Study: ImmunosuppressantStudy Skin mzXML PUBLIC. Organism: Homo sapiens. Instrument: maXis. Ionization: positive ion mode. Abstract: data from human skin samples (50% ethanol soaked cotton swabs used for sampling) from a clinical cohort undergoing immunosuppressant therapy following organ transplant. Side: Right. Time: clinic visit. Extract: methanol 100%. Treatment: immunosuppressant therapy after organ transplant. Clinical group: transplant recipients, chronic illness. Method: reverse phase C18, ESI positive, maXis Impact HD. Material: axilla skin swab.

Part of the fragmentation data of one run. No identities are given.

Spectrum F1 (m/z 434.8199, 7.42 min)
141.989:829 154.021:617 170.031:617 173.151:999 174.093:680 178.999:617 371.239:829 389.240:765 429.277:850 433.250:574

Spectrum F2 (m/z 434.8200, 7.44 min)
186.018:588 193.994:646 197.116:588 369.265:999 388.282:705 389.246:627 415.014:588 426.311:725

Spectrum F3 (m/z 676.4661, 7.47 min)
117.090:64 151.145:82 195.972:84 283.262:92 284.260:59 285.267:64 539.369:66 604.083:62 645.336:74 672.948:82 676.469:999

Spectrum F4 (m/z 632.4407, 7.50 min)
95.086:138 102.064:123 265.930:108 280.945:145 363.209:112 391.265:119 564.908:149 632.441:999

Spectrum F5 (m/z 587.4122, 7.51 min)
255.942:23 283.262:22 284.269:17 285.272:38 286.287:22 293.933:24 317.207:24 331.174:33 332.174:17 352.106:30 411.201:22 413.990:26 443.349:24 557.548:22 558.013:38 587.412:999

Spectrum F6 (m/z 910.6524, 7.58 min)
172.104:17 174.152:11 184.081:17 217.080:15 226.951:14 231.202:20 251.182:14 320.279:14 356.180:14 369.238:17 556.349:15 644.004:21 755.004:17 808.409:16 834.434:14 907.706:18 908.769:12 909.109:18 910.650:999

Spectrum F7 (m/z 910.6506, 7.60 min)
173.154:24 906.705:18 910.650:999

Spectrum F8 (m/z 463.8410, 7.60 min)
107.086:428 117.093:928 132.975:500 173.154:856 174.159:442 261.152:528 271.161:599 273.164:742 289.006:599 289.138:442 313.195:414 329.173:571 371.234:585 387.273:985 389.247:999 390.238:428 445.315:485 448.299:400

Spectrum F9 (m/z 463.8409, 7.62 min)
117.091:571 173.155:785 175.130:357 186.950:392 273.165:437 307.127:321 311.225:999 312.226:392 313.201:794 369.260:624 371.241:526 387.272:508 389.254:392 405.210:330 429.285:518 445.310:687 445.355:294 447.293:446

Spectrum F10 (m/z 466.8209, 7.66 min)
115.111:69 117.094:78 159.011:80 173.149:55 213.111:78 255.151:48 277.216:78 311.218:53 350.180:64 369.263:167 387.272:69 389.251:105 427.297:78 447.288:98 466.819:999

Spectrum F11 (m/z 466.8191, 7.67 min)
172.978:171 173.154:200 235.127:171 283.173:188 283.256:223 323.187:194 363.166:194 371.232:297 419.256:183 429.289:160 443.307:194 466.815:999

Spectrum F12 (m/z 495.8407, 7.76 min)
117.091:50 139.074:45 173.152:98 174.154:71 195.014:67 201.056:69 246.092:53 297.247:53 313.180:62 313.208:69 323.146:34 331.197:34 351.180:53 369.261:69 387.269:45 389.258:43 429.285:38 445.322:36 485.349:43 493.328:60 495.841:999

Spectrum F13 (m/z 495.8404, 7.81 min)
115.113:17 117.089:31 173.154:48 311.217:27 312.223:18 331.207:26 371.239:36 387.277:34 388.281:22 389.250:25 427.300:17 428.305:16 429.282:29 447.296:31 495.841:999

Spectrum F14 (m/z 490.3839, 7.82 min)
115.114:197 117.091:501 173.049:156 173.154:999 185.141:185 203.117:152 215.124:251 255.157:210 291.213:144 311.219:625 313.196:234 369.261:390 371.238:238 387.267:386 389.252:185 427.300:308 428.303:206 429.283:234 445.318:173 447.289:337 448.295:230 485.339:214

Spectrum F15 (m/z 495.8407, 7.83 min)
115.109:35 173.153:34 197.108:21 253.178:47 255.159:23 311.218:39 313.195:21 329.221:21 332.211:22 369.259:33 371.240:37 387.272:36 389.251:40 428.306:26 429.280:23 446.319:25 447.294:69 487.323:23 495.841:999

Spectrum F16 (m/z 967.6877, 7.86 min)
99.079:6 101.099:7 109.101:7 115.112:6 117.090:6 173.153:15 174.155:18 231.196:15 245.065:5 289.252:7 290.250:7 406.887:6 414.381:5 633.902:6 707.523:5 722.379:5 761.337:6 923.534:7 951.399:9 964.745:17 965.737:7 967.688:999

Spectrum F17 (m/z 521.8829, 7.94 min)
81.068:357 115.112:714 117.091:347 141.061:336 152.970:336 173.153:999 209.077:377 231.138:357 233.178:347 311.221:724 369.259:754 369.376:326 370.269:347 387.273:398 389.249:500 427.302:347 429.279:601 445.305:520 448.302:316 482.109:316 487.322:336 505.340:326

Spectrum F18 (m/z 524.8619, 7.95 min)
115.073:23 117.094:29 173.156:65 174.159:21 273.165:18 296.890:19 299.221:20 369.264:35 371.240:45 387.266:27 427.313:23 429.279:30 445.318:23 447.289:23 485.342:21 487.291:20 503.358:21 505.336:21 522.590:30 524.861:999

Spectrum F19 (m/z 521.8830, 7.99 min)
115.111:602 117.091:239 173.154:999 175.133:198 231.197:139 311.219:255 312.221:141 313.200:234 369.263:466 371.240:428 372.242:148 387.272:151 427.303:204 429.283:346 445.318:186 447.293:186 485.346:231 487.328:183 505.337:243

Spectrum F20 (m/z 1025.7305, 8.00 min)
115.112:13 116.116:6 117.091:11 173.153:31 174.158:11 231.197:7 1021.778:19 1022.775:14 1023.780:6 1025.730:999

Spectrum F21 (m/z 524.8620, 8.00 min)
115.112:14 173.152:22 255.161:11 311.218:17 313.202:14 331.208:9 369.264:22 371.244:25 387.269:14 389.251:11 427.303:9 429.284:17 445.316:15 447.297:9 487.321:10 506.335:10 522.598:10 524.862:999

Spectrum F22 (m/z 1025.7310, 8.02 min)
115.111:17 117.091:12 173.154:36 174.157:11 231.195:8 291.215:5 1021.775:15 1022.781:10 1023.786:6 1025.730:999

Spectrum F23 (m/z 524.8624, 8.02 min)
115.111:24 173.154:22 311.219:16 313.201:11 369.257:13 371.240:25 387.273:18 389.249:23 427.303:14 429.287:13 430.288:13 445.309:14 447.299:14 448.300:11 486.341:14 487.323:13 503.345:18 505.338:20 506.335:10 522.590:11 524.862:999

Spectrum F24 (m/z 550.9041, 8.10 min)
99.073:422 115.110:474 117.090:691 139.078:448 173.154:999 175.136:448 184.889:410 187.108:410 195.977:410 228.145:474 231.200:397 233.180:448 255.159:615 267.175:397 271.263:410 364.173:461 371.237:794 391.265:487 487.319:589 503.354:435 543.394:563 549.265:487

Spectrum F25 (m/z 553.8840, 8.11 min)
80.950:34 99.043:34 115.071:34 163.148:32 173.150:42 193.144:32 195.136:34 213.116:34 255.163:47 263.109:29 293.145:32 369.262:54 427.306:40 429.281:50 443.064:33 485.348:51 503.303:30 542.254:31 547.284:30 550.626:92 551.630:55 553.883:999

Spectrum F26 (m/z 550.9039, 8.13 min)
115.113:581 117.091:409 173.153:999 175.136:153 231.194:164 289.236:146 291.220:144 311.219:261 331.215:180 347.270:142 369.263:260 371.241:233 387.272:149 389.252:153 427.302:224 429.284:333 445.312:199 447.292:232 485.348:194 487.323:180 503.355:168 505.332:304

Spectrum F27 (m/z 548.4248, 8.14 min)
115.112:377 116.115:128 117.091:683 173.153:999 174.157:174 175.134:300 231.192:360 233.175:266 289.236:316 291.226:130 313.199:155 369.262:423 371.243:325 389.251:186 427.303:140 429.279:499 445.315:209 485.348:247 487.326:262 505.335:159 543.386:268 544.383:157

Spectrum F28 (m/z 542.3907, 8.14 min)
115.113:226 116.112:127 117.090:601 173.153:999 174.159:130 175.134:388 231.197:172 267.120:140 311.219:494 313.197:182 329.227:140 369.264:166 371.240:448 387.275:341 427.300:385 428.302:130 429.281:494 430.290:143 445.317:294 446.319:122 487.333:198 503.349:185

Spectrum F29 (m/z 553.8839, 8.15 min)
115.112:11 173.154:35 231.196:9 311.219:15 369.262:17 371.242:12 429.283:11 445.313:10 447.293:10 487.324:9 505.334:15 506.335:11 553.883:999

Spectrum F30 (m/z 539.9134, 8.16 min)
115.076:172 115.111:569 117.090:781 118.096:186 159.141:123 173.154:999 175.131:399 231.194:276 233.174:226 253.177:141 255.160:165 311.221:281 369.260:254 371.241:349 387.276:317 388.280:135 427.303:184 429.284:424 445.315:143 485.342:244 487.323:133 503.356:141

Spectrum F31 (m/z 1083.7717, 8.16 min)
115.112:17 117.091:12 173.153:55 174.156:16 175.133:8 231.196:15 233.175:5 289.238:5 1079.819:34 1080.821:21 1081.830:8 1083.773:999

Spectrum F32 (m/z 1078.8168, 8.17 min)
99.080:20 101.097:22 115.112:364 116.117:25 117.091:156 157.122:20 159.139:33 173.154:999 174.157:103 175.132:109 176.135:22 231.196:289 232.201:50 233.175:88 249.206:20 251.184:30 289.237:98 291.217:65 347.278:40 405.324:22 1061.787:31 1078.816:538

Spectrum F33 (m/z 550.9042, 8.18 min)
115.112:593 117.091:431 173.155:999 175.133:144 231.195:241 233.173:188 311.220:277 313.198:174 331.211:128 369.260:306 371.241:251 387.273:152 389.253:138 427.301:151 429.282:249 447.295:291 485.343:140 487.324:267 503.355:130 505.331:127 543.386:146 545.368:139

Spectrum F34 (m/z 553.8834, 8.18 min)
115.111:13 117.091:11 173.154:33 311.218:12 331.211:10 371.240:13 427.302:10 429.283:13 445.313:12 553.883:999

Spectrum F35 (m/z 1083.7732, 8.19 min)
99.081:5 115.112:18 117.091:13 173.153:51 174.156:21 175.134:6 231.194:12 232.197:5 289.237:5 1079.819:22 1080.822:24 1081.823:6 1083.772:999

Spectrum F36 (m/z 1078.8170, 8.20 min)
97.104:21 99.081:36 101.097:26 115.112:410 116.114:42 117.091:233 159.139:34 173.154:999 174.157:87 175.133:107 217.181:21 231.195:301 232.200:27 233.177:76 251.184:27 289.236:96 291.215:37 309.231:22 347.280:27 348.279:30 1061.782:41 1078.816:544

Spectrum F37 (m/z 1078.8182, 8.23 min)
115.111:792 117.090:200 118.092:78 159.140:161 160.141:85 173.155:999 174.155:263 175.134:212 215.168:85 231.193:653 232.199:78 233.176:370 252.190:117 289.236:146 298.250:83 322.145:80 407.289:85 479.349:80 537.230:90 1050.630:97 1076.737:85 1078.817:614

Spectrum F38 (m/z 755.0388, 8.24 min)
115.075:450 117.088:816 175.136:999 177.136:478 188.107:450 234.179:774 240.051:436 265.174:676 311.301:478 327.144:450 331.206:647 389.254:492 390.256:492 447.298:577 448.300:450 483.360:520 504.331:478 505.332:703 563.383:872 620.452:549 621.427:506 679.466:859

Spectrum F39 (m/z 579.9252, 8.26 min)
115.075:322 115.113:483 117.091:999 147.021:419 173.125:430 173.153:666 181.064:322 185.128:333 196.982:333 231.193:290 233.026:290 233.169:311 255.083:344 261.072:398 283.273:333 293.008:354 311.229:344 313.205:440 430.288:591 447.299:387 485.344:344 561.404:301

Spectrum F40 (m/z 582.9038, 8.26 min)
139.073:26 174.161:31 195.968:32 213.975:31 234.181:35 235.035:31 263.956:27 308.244:22 311.216:24 319.186:37 331.945:31 372.246:25 448.297:35 488.337:26 503.321:31 505.341:27 558.020:26 581.266:25 582.903:999

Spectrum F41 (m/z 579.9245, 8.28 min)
115.111:284 117.091:631 173.154:999 174.159:243 175.131:123 231.195:292 232.198:155 255.159:188 313.197:235 369.259:309 371.238:178 387.268:168 389.247:153 427.299:135 429.280:286 445.314:188 447.294:217 487.326:231 504.385:143 505.338:131 545.357:143 563.378:251

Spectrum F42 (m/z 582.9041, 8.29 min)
115.110:17 117.091:11 173.153:44 174.157:15 311.218:14 312.232:11 313.199:12 331.205:10 369.258:18 371.238:22 387.268:12 429.283:16 447.297:10 485.349:14 487.324:13 488.324:13 503.357:14 543.387:10 582.904:999

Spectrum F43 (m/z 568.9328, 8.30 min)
101.094:106 115.076:129 115.111:258 117.091:397 118.093:190 173.153:999 174.159:131 175.132:294 231.199:169 233.176:205 255.160:243 289.232:108 311.221:243 369.263:237 372.248:127 429.283:258 445.317:211 485.347:141 487.325:228 503.358:131 543.389:129 561.393:103

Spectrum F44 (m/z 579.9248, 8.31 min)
115.075:120 115.111:378 117.091:466 173.154:999 174.156:113 175.132:221 231.196:360 233.176:152 255.156:128 311.219:140 313.198:121 369.262:256 371.241:277 387.274:148 427.305:195 429.281:320 445.314:179 447.294:180 485.344:193 487.321:146 503.354:164 505.332:178

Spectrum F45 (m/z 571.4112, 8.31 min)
115.112:498 117.090:695 173.154:999 174.157:166 175.134:202 233.176:185 255.157:146 311.217:555 313.199:137 369.263:347 370.266:172 371.241:408 387.271:157 427.305:243 429.283:491 431.287:130 445.313:249 485.343:245 487.323:248 503.359:189 543.383:221 561.390:154

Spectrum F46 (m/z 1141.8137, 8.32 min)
115.111:35 116.115:12 117.090:22 173.153:63 174.156:18 175.131:7 231.195:32 232.198:10 233.176:9 289.238:9 290.244:5 1136.863:8 1137.865:38 1138.859:27 1139.867:10 1141.814:999

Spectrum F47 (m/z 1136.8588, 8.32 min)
99.079:25 115.076:35 115.112:336 116.115:37 117.091:155 118.097:30 159.137:56 173.154:999 174.156:65 175.132:125 176.139:28 231.196:278 232.198:38 233.175:125 249.205:32 289.237:72 291.215:45 347.280:36 348.283:23 349.262:21 465.336:20 1136.855:472

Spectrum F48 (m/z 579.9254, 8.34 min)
115.112:487 117.091:478 173.154:999 174.159:133 175.133:181 231.196:293 233.175:223 311.219:209 369.262:278 371.241:324 387.271:148 427.304:183 429.283:272 430.283:113 445.314:132 447.292:151 485.344:121 487.323:128 503.353:111 505.335:132 543.387:116 563.373:196

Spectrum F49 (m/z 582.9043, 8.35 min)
115.112:12 173.154:21 371.242:10 582.904:999

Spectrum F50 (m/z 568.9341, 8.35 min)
115.077:94 115.112:446 117.091:662 173.155:999 174.156:128 175.134:257 176.133:86 231.197:146 233.176:180 311.220:278 313.200:99 369.261:358 370.260:97 371.240:268 387.270:154 427.303:226 429.282:293 445.314:137 485.346:163 487.324:154 543.381:133 561.396:85

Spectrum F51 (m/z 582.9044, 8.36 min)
115.113:12 173.154:22 311.220:10 371.240:11 429.283:12 582.905:999

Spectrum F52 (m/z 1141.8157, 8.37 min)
115.112:35 116.116:6 117.092:20 159.143:7 173.153:83 174.158:22 175.132:9 231.198:26 232.197:15 233.174:7 289.236:7 1137.858:33 1138.861:32 1139.870:8 1141.815:999

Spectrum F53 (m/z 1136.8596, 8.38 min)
115.074:37 115.112:231 116.114:26 117.091:146 157.121:41 159.140:42 173.154:999 174.159:158 175.133:140 191.163:31 231.195:436 232.198:57 233.175:120 234.178:32 289.237:59 291.220:44 347.281:62 349.257:24 407.303:25 1119.831:49 1120.835:22 1136.858:414

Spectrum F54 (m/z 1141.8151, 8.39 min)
115.110:15 116.111:7 117.088:27 157.122:8 173.153:122 174.156:17 175.134:15 205.119:8 211.017:7 215.165:7 231.195:23 232.202:18 233.176:15 463.361:9 550.302:9 552.898:7 797.861:7 1136.861:9 1137.859:28 1138.876:53 1139.855:12 1141.814:999

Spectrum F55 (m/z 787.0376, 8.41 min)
99.097:145 117.090:171 124.090:163 184.075:260 186.124:149 233.177:212 389.246:145 505.328:178 506.335:160 561.356:178 563.376:186 621.418:275 673.299:141 679.455:141 680.454:141 769.674:316 770.692:238 783.414:152 783.520:145 784.490:175 785.533:175 787.040:999

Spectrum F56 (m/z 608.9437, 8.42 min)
115.099:378 117.090:999 126.063:414 147.007:524 173.155:950 255.152:378 282.275:402 284.276:439 289.231:414 302.807:378 311.222:487 313.197:536 330.158:439 332.147:451 376.273:414 428.316:402 429.287:646 445.315:682 535.288:402 562.359:670 564.377:463

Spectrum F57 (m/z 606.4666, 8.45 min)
115.112:344 117.091:515 118.092:108 157.120:90 173.154:999 175.132:137 231.196:148 232.200:94 233.174:192 311.220:170 369.259:146 371.240:122 387.272:123 427.305:97 429.284:260 445.315:110 446.315:98 503.356:176 505.340:114 545.361:114 561.402:92 601.425:92

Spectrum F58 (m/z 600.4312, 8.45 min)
115.112:392 117.090:529 118.094:162 173.154:999 175.129:237 231.198:324 233.175:246 311.218:169 312.219:141 313.200:160 329.223:128 331.200:123 369.263:301 371.239:372 387.275:224 388.272:121 427.305:185 429.280:310 445.312:169 488.337:121 543.387:244 561.400:141

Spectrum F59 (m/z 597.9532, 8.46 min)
101.095:133 115.111:320 116.116:144 117.091:749 173.153:999 174.157:113 175.135:507 231.194:241 233.176:316 311.217:266 369.262:300 371.237:203 387.271:201 427.299:187 429.279:420 445.311:214 485.344:196 487.323:212 488.327:104 503.349:273 543.382:140 545.360:110

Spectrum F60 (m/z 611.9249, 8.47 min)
115.113:12 173.154:27 231.197:11 311.218:11 369.262:17 371.240:11 387.269:9 429.280:12 611.925:999
